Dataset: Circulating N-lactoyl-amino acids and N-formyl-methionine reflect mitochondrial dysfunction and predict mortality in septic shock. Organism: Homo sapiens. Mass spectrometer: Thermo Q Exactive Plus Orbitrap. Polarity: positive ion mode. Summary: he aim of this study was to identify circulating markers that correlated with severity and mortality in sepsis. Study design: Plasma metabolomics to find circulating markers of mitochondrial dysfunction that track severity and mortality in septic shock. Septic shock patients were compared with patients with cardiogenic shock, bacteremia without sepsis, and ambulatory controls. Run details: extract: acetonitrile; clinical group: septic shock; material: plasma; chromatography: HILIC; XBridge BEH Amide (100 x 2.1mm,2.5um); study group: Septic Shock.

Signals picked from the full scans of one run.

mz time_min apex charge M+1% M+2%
77.799 6.74 2.3e5 - - -
85.076 6.74 2.0e5 - - -
72.081 6.74 1.6e5 - - -
203.103 6.74 1.5e5 - - -
113.071 6.74 1.5e5 - - -
683.064 6.76 4.7e5 - - -
307.114 6.76 4.7e5 - - -
369.001 6.76 3.6e5 - - -
217.082 6.76 1.4e5 - - -
83.060 6.78 3.2e5 - - -
181.028 6.78 1.9e5 - - -
205.082 6.78 1.7e5 - - -
124.037 6.80 1.8e5 - - -
372.101 6.80 1.5e5 - - -
119.086 6.80 7.8e4 - - -
721.102 6.80 6.9e4 - - -
315.105 6.81 6.6e5 - - -
318.088 6.81 3.6e5 - - -
315.050 6.81 3.2e5 - - -
351.160 6.81 2.8e5 - - -
229.118 6.81 2.4e5 - - -
419.177 6.81 1.6e5 - - -
975.153 6.81 1.3e5 - - -
481.132 6.81 1.2e5 - - -
937.205 6.81 1.1e5 - - -
337.049 6.81 1.1e5 - - -
104.107 6.81 1.1e5 - - -
361.072 6.81 1.0e5 - - -
276.119 6.81 9.2e4 - - -
393.057 6.83 4.1e5 - - -
162.112 6.83 2.5e5 - - -
629.153 6.83 2.4e5 - - -
314.890 6.83 2.1e5 - - -
351.013 6.83 1.5e5 - - -
732.230 6.83 8.4e4 2 76 -
309.093 6.83 7.9e4 - - -
336.140 6.83 7.1e4 - - -
362.151 6.83 7.0e4 - - -
242.067 6.83 6.7e4 - - -
308.116 6.83 5.6e4 - - -
317.056 6.85 3.3e5 - - -
451.203 6.85 2.8e5 - - -
667.100 6.85 2.8e5 1 25 -
85.040 6.85 1.7e5 - - -
523.072 6.85 1.6e5 - - -
339.112 6.85 1.1e5 - - -
256.300 6.85 9.7e4 - - -
545.054 6.85 8.0e4 - - -
279.159 6.85 7.8e4 - - -
315.131 6.85 7.3e4 - - -
277.103 6.85 7.0e4 - - -
743.084 6.85 5.2e4 - - -
355.112 6.85 4.7e4 - - -
191.091 6.85 4.4e4 - - -
157.061 6.87 1.9e5 - - -
171.096 6.87 1.7e5 - - -
323.181 6.87 1.1e5 - - -
206.122 6.87 7.9e4 - - -
403.084 6.87 6.7e4 - - -
92.037 6.87 4.9e4 - - -
122.081 6.89 7.8e5 - - -
473.149 6.89 4.5e5 - - -
129.102 6.89 3.7e5 - - -
74.096 6.89 3.2e5 - - -
451.167 6.89 2.6e5 - - -
204.098 6.89 5.7e4 - - -
191.103 6.91 8.7e5 - - -
241.070 6.91 6.8e5 2 21 -
282.058 6.91 5.8e5 1 11 10
375.008 6.91 4.6e5 1 14 -
75.055 6.91 4.5e5 - - -
88.076 6.91 4.0e5 - - -
337.142 6.91 2.8e5 - - -
394.146 6.91 2.5e5 - - -
416.127 6.91 1.9e5 - - -
347.017 6.91 1.6e5 - - -
344.014 6.91 1.1e5 - - -
266.106 6.91 8.9e4 - - -
484.116 6.91 8.7e4 - - -
651.135 6.91 7.2e4 - - -
698.029 6.91 7.1e4 - - -
364.141 6.91 6.8e4 - - -
263.088 6.91 6.1e4 - - -
370.999 6.91 6.1e4 - - -
660.082 6.91 6.0e4 - - -
727.028 6.91 5.9e4 - - -
392.288 6.91 5.4e4 - - -
435.029 6.91 5.2e4 - - -
174.087 6.91 5.2e4 - - -
329.005 6.91 5.0e4 - - -
87.046 6.91 4.5e4 - - -
173.092 6.91 4.2e4 - - -
129.102 6.93 1.1e6 1 7 -
215.016 6.93 3.5e5 - - -
124.087 6.93 3.0e5 - - -
689.082 6.93 1.1e5 - - -
342.188 6.93 9.6e4 - - -
159.113 6.93 8.3e4 - - -
450.158 6.93 8.1e4 - - -
437.187 6.93 7.9e4 - - -
338.065 6.93 7.6e4 - - -
171.076 6.93 6.7e4 - - -
390.982 6.93 6.7e4 - - -
192.050 6.93 6.5e4 - - -
312.156 6.93 6.5e4 - - -
194.102 6.93 6.2e4 - - -
450.993 6.93 5.8e4 - - -
232.140 6.93 5.5e4 - - -
350.229 6.93 5.3e4 - - -
711.063 6.93 5.0e4 - - -
230.990 6.93 4.5e4 - - -
201.044 6.93 4.5e4 - - -
567.035 6.93 4.4e4 - - -
324.148 6.93 4.3e4 - - -
128.954 6.95 6.4e5 - - -
132.077 6.95 5.2e4 - - -
177.087 6.97 6.4e5 1 8 -
176.103 6.97 2.2e5 - - -
300.167 6.97 1.5e5 - - -
396.990 6.97 1.4e5 - - -
81.045 6.97 9.4e4 - - -
198.037 6.97 7.7e4 - - -
192.106 6.97 7.0e4 - - -
211.069 6.97 6.9e4 - - -
478.992 6.97 6.5e4 - - -
227.064 6.97 5.3e4 - - -
403.008 6.97 4.4e4 - - -
283.160 6.97 4.1e4 - - -
359.043 6.99 3.0e5 1 11 -
239.139 6.99 1.4e5 - - -
381.026 6.99 1.2e5 - - -
386.124 6.99 6.4e4 - - -
261.077 6.99 4.6e4 - - -
332.193 7.01 1.9e5 - - -
289.071 7.01 6.6e4 - - -
501.199 7.01 4.7e4 - - -
156.070 7.03 6.3e4 - - -
716.726 7.03 4.3e4 2 79 -
247.140 7.05 4.2e5 1 9 18
297.175 7.05 1.9e5 - - -
291.155 7.05 1.9e5 - - -
219.134 7.05 1.2e5 - - -
336.008 7.05 8.0e4 - - -
324.165 7.05 6.2e4 - - -
255.134 7.05 5.2e4 - - -
278.987 7.07 9.7e5 1 5 11
284.995 7.07 3.5e5 - - -
359.124 7.07 2.2e5 - - -
257.074 7.07 1.9e5 - - -
169.058 7.07 1.5e5 - - -
430.162 7.07 1.3e5 - - -
306.977 7.07 1.1e5 - - -
571.069 7.07 1.1e5 - - -
314.182 7.07 1.1e5 - - -
84.081 7.07 9.5e4 - - -
157.074 7.07 9.5e4 - - -
304.162 7.07 8.3e4 - - -
593.051 7.07 8.0e4 - - -
318.177 7.07 6.5e4 - - -
300.969 7.07 6.0e4 - - -
577.086 7.07 5.8e4 - - -
615.032 7.07 5.7e4 - - -
135.096 7.07 4.3e4 - - -
82.052 7.07 4.2e4 - - -
177.999 7.14 6.8e4 - - -
155.043 7.14 4.1e4 - - -
193.010 7.16 4.1e5 1 5 9
192.033 7.16 1.2e5 - - -
226.116 7.16 1.0e5 - - -
151.984 7.16 7.1e4 - - -
122.027 7.16 6.8e4 - - -
271.090 7.16 5.4e4 - - -
288.088 7.16 4.8e4 - - -
196.010 7.18 5.1e5 - - -
204.134 7.18 5.0e5 1 8 -
109.060 7.18 3.6e5 - - -
93.065 7.18 2.8e5 - - -
225.123 7.18 2.0e5 - - -
148.080 7.18 1.4e5 - - -
144.102 7.18 1.4e5 - - -
255.047 7.18 1.2e5 - - -
242.090 7.18 5.8e4 - - -
223.075 7.18 4.7e4 - - -
134.027 7.18 4.5e4 - - -
263.038 7.18 4.4e4 - - -
147.005 7.18 4.3e4 - - -
149.056 7.18 4.1e4 - - -
120.066 7.20 3.8e5 - - -
148.061 7.20 3.0e5 - - -
133.061 7.20 2.1e5 - - -
120.011 7.20 1.7e5 - - -
182.081 7.20 1.7e5 - - -
132.102 7.20 1.6e5 - - -
90.055 7.20 1.4e5 - - -
239.001 7.20 1.2e5 - - -
166.086 7.20 1.0e5 - - -
320.035 7.20 9.7e4 - - -
78.046 7.20 6.8e4 - - -
735.713 7.20 6.6e4 2 76 -
188.092 7.20 6.1e4 - - -
263.056 7.20 5.6e4 - - -
80.523 7.20 5.4e4 - - -
162.076 7.22 1.5e5 - - -
106.050 7.22 1.5e5 - - -
120.081 7.24 4.8e4 - - -
251.160 7.24 4.2e4 - - -
276.156 7.26 2.7e5 1 12 -
370.074 7.26 1.2e5 - - -
298.138 7.26 6.1e4 - - -
257.180 7.26 5.2e4 - - -
76.039 7.26 5.1e4 - - -
293.085 7.26 4.6e4 - - -
154.061 7.26 4.4e4 - - -
128.954 7.28 9.8e5 - - -
281.048 7.28 9.2e4 - - -
293.091 7.28 6.9e4 - - -
196.118 7.28 6.3e4 - - -
184.073 7.30 8.8e5 1 6 -
233.125 7.30 1.3e5 - - -
290.171 7.30 5.8e4 - - -
232.141 7.30 5.2e4 - - -
429.023 7.30 4.7e4 - - -
262.051 7.34 5.6e4 - - -
128.954 7.36 1.0e6 - - -
304.162 7.36 8.0e5 1 10 -
427.095 7.36 1.0e5 - - -
206.055 7.36 5.4e4 - - -
449.077 7.36 4.9e4 - - -
279.155 7.39 1.9e5 1 12 -
290.146 7.39 1.1e5 - - -
446.135 7.39 4.7e4 - - -
451.005 7.39 4.2e4 - - -
263.160 7.41 6.7e5 1 11 -
288.167 7.41 1.0e5 - - -
245.150 7.41 6.0e4 - - -
217.155 7.41 4.1e4 - - -
262.140 7.47 1.3e5 - - -
75.055 7.51 5.1e5 - - -
236.998 7.51 2.7e5 - - -
164.921 7.51 1.2e5 - - -
178.059 7.51 1.1e5 - - -
142.939 7.51 9.4e4 - - -
234.918 7.51 9.3e4 - - -
375.098 7.51 7.4e4 - - -
252.972 7.51 5.5e4 - - -
184.920 7.51 5.5e4 - - -
185.032 7.51 5.3e4 - - -
254.975 7.51 4.7e4 - - -
88.076 7.53 4.8e5 - - -
172.108 7.53 1.5e5 - - -
158.129 7.53 1.4e5 - - -
204.148 7.56 4.8e5 - - -
188.116 7.56 2.1e5 - - -
375.224 7.56 1.5e5 1 14 -
70.065 7.56 9.3e4 - - -
71.060 7.56 7.1e4 - - -
78.956 7.56 5.4e4 - - -
258.980 7.58 1.0e5 - - -
244.166 7.58 8.0e4 - - -
225.132 7.58 5.4e4 - - -
259.140 7.60 4.4e4 - - -
144.928 7.62 4.3e5 - - -
399.144 7.62 2.5e5 1 19 -
168.946 7.62 1.2e5 - - -
160.901 7.62 5.8e4 - - -
226.904 7.62 4.2e4 - - -
186.912 7.64 1.1e5 - - -
242.642 7.68 1.7e5 2 27 -
250.892 7.68 4.8e4 - - -
117.102 7.75 1.1e6 1 5 -
279.686 7.75 1.1e5 - - -
233.150 7.75 1.0e5 - - -
313.120 7.77 1.7e5 2 28 -
361.020 7.79 5.7e4 - - -
228.146 7.81 9.6e4 - - -
188.139 7.81 9.4e4 - - -
214.032 7.81 7.3e4 - - -
224.139 7.81 4.6e4 - - -
221.150 7.92 1.4e5 - - -
180.904 7.92 1.2e5 - - -
339.038 7.92 9.5e4 - - -
293.171 7.92 6.6e4 - - -
164.930 7.94 4.2e5 - - -
204.134 7.94 2.6e5 1 10 -
220.925 7.94 1.5e5 - - -
262.907 7.94 7.6e4 - - -
130.097 7.96 1.5e5 - - -
389.973 7.96 1.4e5 - - -
190.132 7.96 7.7e4 - - -
242.907 7.96 5.8e4 - - -
144.113 7.98 8.4e4 - - -
151.601 7.98 4.2e4 - - -
128.954 8.01 9.7e5 - - -
70.065 8.01 4.0e5 - - -
174.124 8.01 1.4e5 - - -
116.066 8.01 5.6e4 - - -
175.110 8.03 5.6e5 - - -
175.091 8.03 9.4e4 - - -
259.064 8.03 4.1e4 - - -
127.098 8.05 7.6e5 - - -
74.096 8.05 2.9e5 - - -
175.108 8.05 2.6e5 - - -
175.039 8.05 1.3e5 - - -
175.196 8.05 1.0e5 - - -
210.123 8.05 5.9e4 - - -
154.061 8.05 5.0e4 - - -
542.103 8.05 4.9e4 - - -
197.101 8.07 9.3e5 1 8 -
177.061 8.07 4.8e5 - - -
219.083 8.07 3.5e5 - - -
175.129 8.07 2.8e5 - - -
84.081 8.07 2.0e5 - - -
112.087 8.07 1.5e5 - - -
217.053 8.07 1.1e5 - - -
275.038 8.07 1.1e5 - - -
145.108 8.07 1.0e5 - - -
297.020 8.07 7.7e4 - - -
295.078 8.07 6.0e4 - - -
520.121 8.07 5.8e4 - - -
158.092 8.09 5.7e5 1 8 -
155.079 8.09 5.7e5 - - -
88.076 8.09 5.2e5 - - -
213.075 8.09 1.5e5 - - -
133.091 8.09 1.0e5 - - -
235.057 8.09 8.6e4 - - -
193.035 8.09 6.7e4 - - -
253.096 8.09 6.6e4 - - -
179.090 8.09 6.0e4 - - -
371.212 8.09 6.0e4 - - -
213.160 8.09 5.0e4 - - -
138.053 8.09 4.1e4 - - -
117.074 8.11 8.6e5 1 4 -
127.098 8.11 6.2e5 1 6 -
349.230 8.11 1.7e5 - - -
252.134 8.11 1.2e5 - - -
98.060 8.11 1.0e5 - - -
133.101 8.11 8.9e4 - - -
218.150 8.11 6.6e4 - - -
331.133 8.11 4.1e4 - - -
70.065 8.13 6.5e5 - - -
345.148 8.13 1.4e5 - - -
157.108 8.13 1.3e5 - - -
99.067 8.13 8.0e4 - - -
123.594 8.13 7.0e4 - - -
365.188 8.13 5.1e4 - - -
73.063 8.13 5.1e4 - - -
175.111 8.15 8.1e5 - - -
175.112 8.15 6.6e5 - - -
114.103 8.15 6.8e4 - - -
111.092 8.15 5.4e4 - - -
558.060 8.15 4.6e4 - - -
116.084 8.15 4.5e4 - - -
191.139 8.17 5.5e5 1 12 -
147.107 8.17 2.3e5 - - -
183.110 8.17 1.7e5 - - -
133.092 8.17 1.6e5 - - -
116.066 8.17 1.3e5 - - -
147.118 8.17 1.2e5 - - -
130.081 8.17 1.1e5 - - -
175.102 8.17 1.0e5 - - -
337.182 8.17 9.7e4 - - -
536.078 8.17 9.1e4 - - -
98.071 8.17 7.9e4 - - -
130.090 8.17 6.8e4 - - -
638.220 8.17 6.5e4 - - -
375.138 8.17 5.6e4 - - -
485.143 8.17 5.1e4 - - -
185.069 8.19 2.5e5 - - -
97.076 8.19 1.6e5 - - -
293.218 8.19 1.4e5 - - -
311.035 8.19 1.4e5 - - -
74.024 8.19 8.7e4 - - -
112.076 8.19 7.6e4 - - -
527.251 8.19 7.2e4 - - -
315.200 8.19 6.4e4 - - -
71.069 8.19 4.9e4 - - -
102.091 8.21 1.1e6 1 7 -
134.101 8.21 1.0e6 1 3 -
75.055 8.21 5.3e5 - - -
175.113 8.21 5.3e5 - - -
99.092 8.21 5.2e5 1 4 -
128.071 8.21 4.9e5 - - -
148.110 8.21 2.6e5 - - -
359.164 8.21 2.5e5 1 14 -
100.076 8.21 2.5e5 - - -
98.096 8.21 2.0e5 - - -
207.051 8.21 1.7e5 - - -
514.096 8.21 1.6e5 1 34 -
279.203 8.21 1.6e5 - - -
85.076 8.21 1.5e5 - - -
114.055 8.21 1.4e5 - - -
85.065 8.21 9.0e4 - - -
190.157 8.21 8.6e4 - - -
327.008 8.21 6.9e4 - - -
117.068 8.21 6.5e4 - - -
361.122 8.21 6.4e4 - - -
113.107 8.21 6.2e4 - - -
205.092 8.21 5.9e4 - - -
479.123 8.21 5.1e4 - - -
323.166 8.21 4.6e4 - - -
